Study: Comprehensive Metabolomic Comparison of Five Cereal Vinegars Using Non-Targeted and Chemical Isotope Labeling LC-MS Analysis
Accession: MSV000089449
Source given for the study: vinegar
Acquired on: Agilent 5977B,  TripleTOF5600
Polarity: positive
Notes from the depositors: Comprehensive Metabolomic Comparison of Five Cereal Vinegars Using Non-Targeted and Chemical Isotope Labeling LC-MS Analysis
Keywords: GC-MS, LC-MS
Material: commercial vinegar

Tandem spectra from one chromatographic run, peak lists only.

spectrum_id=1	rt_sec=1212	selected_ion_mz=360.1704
mass,Abund
120.084,98
128.062,177
129.072,406
132.089,232
144.084,350
156.080,1000
158.094,169
168.083,552
196.076,330
342.240,124

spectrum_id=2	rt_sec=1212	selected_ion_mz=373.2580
mass,Abund
73.050,379
137.056,168
250.982,177
252.964,770
267.010,352
268.002,156
268.997,1000
357.053,271
357.066,226
357.088,181

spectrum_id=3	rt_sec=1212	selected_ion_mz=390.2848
mass,Abund
250.969,223
252.974,224
267.000,172
268.998,864
319.223,439
337.232,1000
357.058,398
357.082,564
373.099,407
390.281,555

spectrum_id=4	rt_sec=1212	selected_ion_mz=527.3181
mass,Abund
295.233,59
369.204,49
509.254,87
509.281,77
527.311,1000

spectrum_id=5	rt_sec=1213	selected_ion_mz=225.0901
mass,Abund
91.050,98
115.057,79
123.009,73
164.967,113
178.071,108
178.080,196
179.080,147
192.994,539
207.076,106
209.029,1000

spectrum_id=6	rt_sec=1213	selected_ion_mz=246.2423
mass,Abund
70.068,104
84.077,57
86.098,58
88.073,117
106.087,64
121.083,51
160.991,105
228.129,211
228.237,266
246.240,1000

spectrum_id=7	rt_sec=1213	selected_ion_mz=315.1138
mass,Abund
215.080,116
240.072,122
241.084,122
242.082,338
244.092,123
267.103,129
269.108,1000
271.096,227
272.092,146
315.110,403

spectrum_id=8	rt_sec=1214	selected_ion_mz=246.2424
mass,Abund
65.037,23
70.067,32
84.078,19
88.074,50
99.059,53
102.087,50
106.085,22
154.082,26
228.229,207
246.239,1000

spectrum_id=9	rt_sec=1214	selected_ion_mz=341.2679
mass,Abund
55.058,236
69.071,397
81.073,430
91.061,911
152.056,392
152.061,785
153.071,787
229.041,722
247.060,1000
287.175,539

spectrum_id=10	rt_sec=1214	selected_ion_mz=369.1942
mass,Abund
181.058,139
195.066,144
207.069,148
223.097,295
251.097,759
281.102,173
333.178,686
351.173,386
351.201,129
369.197,1000

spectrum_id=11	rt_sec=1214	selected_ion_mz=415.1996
mass,Abund
195.058,43
195.074,58
207.074,37
223.096,135
225.083,31
251.098,248
281.106,78
333.177,370
351.188,198
369.193,1000

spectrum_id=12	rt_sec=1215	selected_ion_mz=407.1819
mass,Abund
84.043,437
102.053,321
120.079,1000
148.055,290
148.067,290
166.083,307
166.092,307
353.276,747
363.176,455
369.179,458

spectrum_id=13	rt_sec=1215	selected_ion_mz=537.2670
mass,Abund
147.062,28
281.059,39
282.047,129
327.952,51
353.231,35
416.035,67
504.107,42
504.135,42
509.235,32
537.261,1000

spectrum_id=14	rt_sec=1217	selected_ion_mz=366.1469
mass,Abund
91.054,175
113.984,262
129.968,419
196.021,515
219.122,181
223.146,916
266.061,1000

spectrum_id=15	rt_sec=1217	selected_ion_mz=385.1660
mass,Abund
146.994,263
179.023,194
211.050,289
237.060,725
265.054,471
267.061,1000
267.074,823
349.149,575
367.163,763
385.163,355

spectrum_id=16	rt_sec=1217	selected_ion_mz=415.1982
mass,Abund
181.055,55
195.070,57
211.061,77
223.101,103
251.096,318
333.176,453
351.186,253
368.024,63
369.193,1000
387.214,64

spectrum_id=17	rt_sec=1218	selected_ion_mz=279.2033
mass,Abund
57.072,12
65.041,49
77.039,10
93.034,35
121.027,115
128.060,14
149.024,1000
171.033,18
173.052,24
201.047,173

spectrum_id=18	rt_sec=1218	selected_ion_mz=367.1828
mass,Abund
149.015,112
179.047,368
211.054,133
211.069,399
331.166,1000

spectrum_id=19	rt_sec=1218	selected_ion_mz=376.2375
mass,Abund
55.057,105
105.075,652
121.064,155
144.077,339
237.009,870
313.230,1000
335.047,517

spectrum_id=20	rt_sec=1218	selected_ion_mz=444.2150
mass,Abund
248.085,50
338.270,175
398.190,126
444.214,1000

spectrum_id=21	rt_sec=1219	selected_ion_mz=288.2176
mass,Abund
84.969,190
95.087,301
123.074,171
157.091,193
160.108,260
170.105,402
198.089,326
217.159,151
224.109,616
242.123,1000

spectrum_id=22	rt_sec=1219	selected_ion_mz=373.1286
mass,Abund
73.048,320
250.989,597
252.965,739
267.003,598
267.998,218
268.993,1000
281.080,314
283.044,298
357.051,335
357.070,503

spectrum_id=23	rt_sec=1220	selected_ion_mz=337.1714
mass,Abund
91.056,492
98.981,171
107.089,267
121.105,947
135.083,1000
149.134,841
319.231,461

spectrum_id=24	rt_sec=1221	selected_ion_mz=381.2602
mass,Abund
93.070,76
104.062,40
159.044,25
381.257,1000

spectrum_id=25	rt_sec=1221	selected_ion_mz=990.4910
mass,Abund
245.128,92
359.171,180
460.227,90
488.219,206
602.283,255
619.302,1000
715.364,77
732.397,78
859.390,438
973.450,95

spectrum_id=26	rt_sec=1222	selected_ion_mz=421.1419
mass,Abund
209.024,175
225.021,212
227.037,1000
267.059,132
267.078,198
349.148,963
367.151,387
375.211,352
385.161,397
421.146,290

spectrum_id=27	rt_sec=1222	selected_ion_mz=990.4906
mass,Abund
217.136,113
245.125,82
359.176,165
488.220,258
602.280,284
619.302,1000
859.372,131
859.409,330
973.477,81
990.503,619

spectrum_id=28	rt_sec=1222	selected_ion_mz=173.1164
mass,Abund
55.937,304
67.056,391
71.063,121
79.050,127
81.068,258
90.904,1000
90.938,137
91.054,387
103.029,242
158.061,240

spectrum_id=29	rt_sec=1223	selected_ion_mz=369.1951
mass,Abund
181.056,203
195.075,122
211.064,619
223.097,108
251.094,350
315.163,114
333.172,872
351.169,115
351.194,147
369.194,1000

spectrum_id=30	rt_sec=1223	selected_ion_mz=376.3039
mass,Abund
67.056,158
95.085,126
153.078,319
190.161,89
205.024,184
218.165,714
287.166,218
376.300,1000

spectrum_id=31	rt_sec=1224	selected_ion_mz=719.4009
mass,Abund
354.221,152
370.196,103
371.140,369
375.206,104
389.116,206
389.170,1000
503.198,121
585.259,130
701.260,285
719.403,667

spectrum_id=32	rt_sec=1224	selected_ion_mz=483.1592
mass,Abund
219.099,47
221.054,47
227.047,16
349.148,98
349.156,39
369.204,20
419.177,21
423.266,86
468.140,159
483.163,1000

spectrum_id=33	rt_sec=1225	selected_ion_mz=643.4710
mass,Abund
155.107,66
171.098,69
173.114,139
195.126,148
195.143,222
235.082,162
277.215,352
295.222,1000
348.144,197
353.226,497

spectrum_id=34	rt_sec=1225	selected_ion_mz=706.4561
mass,Abund
231.096,95
244.095,136
340.189,115
353.232,257
358.207,118
375.208,650
376.217,1000
528.320,115
632.414,125
686.440,228

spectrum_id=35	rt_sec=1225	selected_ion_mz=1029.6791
mass,Abund
211.061,21
369.176,100
369.201,228
393.211,38
697.200,38
699.409,644
699.440,1000

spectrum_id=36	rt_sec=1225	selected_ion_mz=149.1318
mass,Abund
53.043,126
65.040,1000
72.937,355
77.040,304
80.049,93
89.942,115
90.907,165
112.957,147
121.027,229
147.087,168

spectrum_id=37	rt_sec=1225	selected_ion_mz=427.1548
mass,Abund
167.062,411
211.056,694
227.031,266
267.070,231
292.107,967
333.178,1000
338.102,195
369.201,849
391.187,280
427.152,219

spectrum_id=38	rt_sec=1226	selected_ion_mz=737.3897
mass,Abund
213.122,99
267.019,37
290.045,77
353.228,487
389.134,1000
407.162,227
407.198,136
574.294,216
579.239,217
737.381,976

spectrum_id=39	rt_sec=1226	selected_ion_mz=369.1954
mass,Abund
181.053,86
207.068,52
211.062,495
223.106,56
251.098,214
269.104,53
315.157,83
333.172,528
351.181,105
369.197,1000

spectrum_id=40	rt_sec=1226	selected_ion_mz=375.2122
mass,Abund
207.082,57
219.090,58
225.068,118
231.096,60
257.106,173
339.175,81
357.206,111
357.256,74
359.056,74
375.211,1000

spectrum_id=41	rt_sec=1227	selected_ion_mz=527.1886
mass,Abund
251.102,165
333.158,190
368.201,200
369.189,1000
491.293,461

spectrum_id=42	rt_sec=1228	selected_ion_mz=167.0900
mass,Abund
55.959,99
56.969,125
71.953,337
79.053,118
81.067,119
84.959,1000
108.039,34

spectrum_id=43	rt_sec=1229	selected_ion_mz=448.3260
mass,Abund
72.083,610
88.025,54
118.085,1000
151.036,141
430.217,358

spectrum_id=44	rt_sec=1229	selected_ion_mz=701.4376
mass,Abund
211.061,261
267.068,84
334.165,117
369.197,542
370.191,259
370.205,184
371.118,74
371.176,148
371.200,702
701.439,1000

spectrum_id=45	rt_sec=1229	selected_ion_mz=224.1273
mass,Abund
80.052,157
82.064,132
96.938,181
122.060,152
134.014,133
136.115,134
150.134,150
160.116,116
191.997,1000
208.030,867

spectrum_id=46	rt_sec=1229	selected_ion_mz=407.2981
mass,Abund
81.073,100
95.089,755
211.065,964
227.036,1000
261.215,358
279.238,370
353.278,208
369.181,425

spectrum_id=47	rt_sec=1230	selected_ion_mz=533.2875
mass,Abund
201.050,1000
369.177,452

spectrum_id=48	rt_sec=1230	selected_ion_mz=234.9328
mass,Abund
57.081,264
77.044,409
93.072,449
149.106,426
179.096,467
179.118,311
205.075,1000
205.090,500
206.092,752
207.084,502

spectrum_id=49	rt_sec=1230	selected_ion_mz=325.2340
mass,Abund
109.065,22
117.067,23
151.036,103
175.114,111
180.094,113
325.238,1000

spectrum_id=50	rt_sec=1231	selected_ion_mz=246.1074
mass,Abund
56.965,375
228.124,1000

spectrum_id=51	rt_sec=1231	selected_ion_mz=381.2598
mass,Abund
204.101,34
222.113,36
268.144,39
363.130,61
363.193,46
381.259,1000

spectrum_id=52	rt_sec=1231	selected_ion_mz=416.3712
mass,Abund
195.069,130
242.147,116
251.087,265
257.095,90
262.094,120
285.104,94
317.214,133
334.201,306
352.178,314
370.200,1000

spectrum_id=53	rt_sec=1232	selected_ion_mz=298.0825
mass,Abund
156.144,203
179.086,145
208.032,254
248.980,128
249.988,471
266.000,132
266.018,419
266.030,419
281.048,182
282.053,1000

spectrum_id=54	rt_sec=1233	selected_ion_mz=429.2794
mass,Abund
195.139,104
251.099,981
277.211,165
295.225,85
333.162,814
351.175,279
369.179,571
369.203,1000

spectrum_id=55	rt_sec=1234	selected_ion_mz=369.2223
mass,Abund
181.053,129
195.059,97
195.072,209
207.067,97
211.065,267
221.083,131
223.107,216
251.094,773
333.172,1000
351.185,310

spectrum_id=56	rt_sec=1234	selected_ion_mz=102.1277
mass,Abund
56.969,107
58.066,1000
59.064,145
60.991,441
79.000,42
102.126,547

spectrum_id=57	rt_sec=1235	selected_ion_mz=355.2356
mass,Abund
55.060,24
73.051,135
152.057,59
162.093,61
165.069,81
196.128,222
250.954,50
250.970,163
267.012,156
355.239,1000

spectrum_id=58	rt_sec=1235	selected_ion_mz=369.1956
mass,Abund
165.062,119
181.058,115
195.073,123
211.064,356
223.105,101
251.097,490
269.103,91
333.173,881
351.185,152
369.192,1000

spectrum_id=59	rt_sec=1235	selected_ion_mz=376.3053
mass,Abund
69.069,532
137.098,1000
148.074,260
183.076,578
376.310,414

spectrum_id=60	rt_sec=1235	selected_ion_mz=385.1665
mass,Abund
138.986,95
199.007,100
211.040,151
225.028,107
227.039,433
249.063,120
267.068,1000
349.136,274
349.160,186
367.158,263

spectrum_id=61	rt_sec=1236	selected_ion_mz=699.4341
mass,Abund
211.063,83
223.101,22
251.096,93
315.166,17
333.172,114
333.188,40
351.187,81
353.229,28
369.194,1000
699.436,900

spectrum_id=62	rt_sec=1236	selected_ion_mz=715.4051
mass,Abund
227.035,356
267.067,709
349.130,125
349.148,293
367.150,148
367.167,157
385.165,972
386.166,225
557.270,138
715.403,1000

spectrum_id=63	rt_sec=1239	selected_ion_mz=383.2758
mass,Abund
337.204,43
383.275,1000

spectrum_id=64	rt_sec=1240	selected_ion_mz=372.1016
mass,Abund
73.048,317
250.969,258
251.966,525
266.020,206
266.994,334
268.000,1000
281.050,161
282.048,192
356.059,341
356.081,159

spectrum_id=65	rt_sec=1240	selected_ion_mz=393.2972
mass,Abund
81.072,140
135.114,207
149.025,163
150.026,681
151.030,164
161.134,226
259.200,143
277.219,1000
333.195,325
335.181,326

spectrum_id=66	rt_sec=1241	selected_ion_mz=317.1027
mass,Abund
55.017,39
67.053,21
77.037,46
121.026,236
123.043,144
123.050,29
151.038,1000
161.092,17
203.068,111
271.067,64

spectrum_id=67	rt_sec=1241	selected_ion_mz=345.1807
mass,Abund
53.039,89
69.036,102
86.098,85
105.066,125
120.084,50
152.109,639
158.122,38
186.089,1000
191.002,169
232.100,140

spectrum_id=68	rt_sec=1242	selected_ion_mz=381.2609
mass,Abund
363.170,17
363.186,55
363.214,8
381.256,1000

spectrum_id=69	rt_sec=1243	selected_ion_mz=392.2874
mass,Abund
57.072,57
71.084,32
116.072,141
121.027,62
149.022,1000
150.025,562
150.087,46
178.080,50
269.000,123
347.178,140

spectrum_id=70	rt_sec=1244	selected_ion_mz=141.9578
mass,Abund
55.027,88
55.058,73
55.939,666
56.945,1000
71.930,100
72.937,50
72.945,84
96.079,39
97.968,175
100.929,59

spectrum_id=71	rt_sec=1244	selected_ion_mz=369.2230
mass,Abund
110.976,68
153.025,54
163.047,64
165.061,89
181.054,248
211.064,1000
239.057,54
315.150,85
333.175,752
351.194,85

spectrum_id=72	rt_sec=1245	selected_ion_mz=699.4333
mass,Abund
211.064,133
229.080,11
333.171,156
351.183,48
353.226,91
367.190,11
369.195,1000
371.205,28
387.203,11
699.437,774

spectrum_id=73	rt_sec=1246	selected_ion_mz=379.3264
mass,Abund
81.070,58
107.056,224
115.052,139
152.084,534
186.081,354
186.093,1000
202.135,123
220.146,899
220.154,129
343.247,161

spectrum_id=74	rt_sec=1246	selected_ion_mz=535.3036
mass,Abund
70.069,452
81.071,97
86.099,752
240.095,502
245.129,508
353.182,609
369.185,623
369.196,208
371.221,624
535.302,1000

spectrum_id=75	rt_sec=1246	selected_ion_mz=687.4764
mass,Abund
321.195,13
339.206,120
339.225,42
355.244,1000
356.251,60
357.223,50
357.252,100

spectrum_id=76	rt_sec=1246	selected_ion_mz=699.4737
mass,Abund
211.066,129
333.177,90
351.179,35
353.219,47
353.238,56
355.243,19
367.227,18
369.194,1000
370.186,32
371.225,20

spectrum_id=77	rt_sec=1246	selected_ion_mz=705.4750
mass,Abund
217.077,57
231.092,126
339.189,264
357.204,146
371.204,42
371.224,64
372.209,21
373.175,106
375.209,1000
527.308,51

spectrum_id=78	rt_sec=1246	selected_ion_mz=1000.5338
mass,Abund
282.172,166
372.186,317
469.246,487
540.283,845
629.338,529
629.361,428
653.351,812
653.389,168
740.414,348
1000.541,1000

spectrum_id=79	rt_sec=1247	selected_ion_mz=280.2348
mass,Abund
65.041,98
81.073,109
121.031,200
122.030,164
149.024,908
150.027,1000
156.890,68
174.051,53
201.041,144
202.038,77

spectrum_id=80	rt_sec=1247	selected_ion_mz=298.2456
mass,Abund
67.061,145
74.048,87
133.007,88
191.996,158
204.000,109
208.043,219
249.995,361
266.018,372
281.059,170
282.053,1000

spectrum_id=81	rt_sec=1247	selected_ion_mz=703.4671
mass,Abund
223.101,38
335.179,139
371.181,49
371.211,1000
373.171,49
373.196,147
375.210,147
703.457,572

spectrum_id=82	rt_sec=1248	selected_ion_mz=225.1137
mass,Abund
77.039,32
79.059,48
84.965,66
91.057,69
101.952,73
120.994,178
164.965,232
192.996,984
207.031,26
209.028,1000

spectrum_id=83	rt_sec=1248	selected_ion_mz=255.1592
mass,Abund
89.041,292
117.034,292
145.028,1000
165.066,916
166.075,348
178.079,258
194.072,915
195.072,863
222.069,317
223.077,404

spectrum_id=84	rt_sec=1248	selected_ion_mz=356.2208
mass,Abund
151.076,161
168.074,340
173.100,86
178.967,351
183.153,89
211.146,1000
269.110,107
356.222,495

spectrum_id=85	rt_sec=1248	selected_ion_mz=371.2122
mass,Abund
73.049,283
129.052,62
205.020,62
222.939,61
248.990,151
250.967,490
265.021,135
267.000,1000
281.054,154
355.069,353

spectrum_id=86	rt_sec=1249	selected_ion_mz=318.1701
mass,Abund
107.049,120
141.068,69
144.058,140
159.083,257
161.092,74
187.082,159
188.074,213
188.089,133
216.100,851
272.163,1000

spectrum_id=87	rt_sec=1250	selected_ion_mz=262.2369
mass,Abund
56.949,42
57.069,28
74.061,32
88.079,268
122.092,71
122.100,20
214.218,513
262.237,1000

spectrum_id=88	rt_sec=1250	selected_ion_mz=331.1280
mass,Abund
69.069,495
98.986,1000
119.079,162
128.055,253
172.034,537
190.056,308
277.213,558
285.113,251
295.174,384
331.124,406

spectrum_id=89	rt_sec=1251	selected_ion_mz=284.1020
mass,Abund
72.938,25
140.048,485
149.055,35
167.059,1000
195.055,312
213.066,42
238.094,378
266.099,188
284.100,97

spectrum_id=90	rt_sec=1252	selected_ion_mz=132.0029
mass,Abund
55.061,85
55.938,139
56.053,203
60.990,201
62.934,181
62.986,710
69.073,237
72.943,219
86.099,855
90.905,1000

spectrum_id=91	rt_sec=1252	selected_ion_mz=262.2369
mass,Abund
56.054,70
57.074,174
80.052,37
88.078,344
189.134,115
214.217,959
262.236,1000

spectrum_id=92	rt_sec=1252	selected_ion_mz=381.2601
mass,Abund
109.104,33
265.136,17
363.139,59
363.260,159
381.257,1000

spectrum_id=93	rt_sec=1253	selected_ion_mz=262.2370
mass,Abund
80.053,80
84.956,82
88.076,167
122.100,131
138.074,70
189.133,41
214.214,1000
217.149,175
246.110,186
262.241,958

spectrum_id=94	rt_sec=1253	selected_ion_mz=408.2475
mass,Abund
86.101,374
98.058,222
124.109,199
135.111,156
152.106,994
154.123,1000
265.185,255
265.198,437
293.186,383
367.181,257

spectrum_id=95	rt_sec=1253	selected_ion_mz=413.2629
mass,Abund
139.014,63
223.060,54
301.148,125
331.153,65
349.164,67
367.172,138
367.192,103
395.268,143
395.294,535
413.262,1000

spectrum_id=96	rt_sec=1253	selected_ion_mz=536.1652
mass,Abund
73.046,62
147.067,211
281.053,1000
324.990,87
326.946,65
326.964,141
415.034,379
503.077,135
503.125,54
519.127,301

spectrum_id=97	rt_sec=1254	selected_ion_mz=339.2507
mass,Abund
107.087,142
109.101,48
166.085,1000
166.127,177
194.072,763
205.135,588
303.215,79
339.255,925

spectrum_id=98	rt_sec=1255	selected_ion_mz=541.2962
mass,Abund
284.036,52
367.191,59
379.237,240
379.264,90
523.238,53
541.301,1000

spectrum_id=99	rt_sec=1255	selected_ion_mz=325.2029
mass,Abund
119.089,171
135.081,303
163.073,1000
166.079,202
169.073,136
182.093,775
209.120,151
261.188,675
289.179,888
289.201,266

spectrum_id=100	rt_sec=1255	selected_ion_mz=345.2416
mass,Abund
69.071,68
86.094,76
128.068,70
139.058,97
143.092,148
171.149,108
172.142,54
242.155,1000
244.868,97
313.019,291
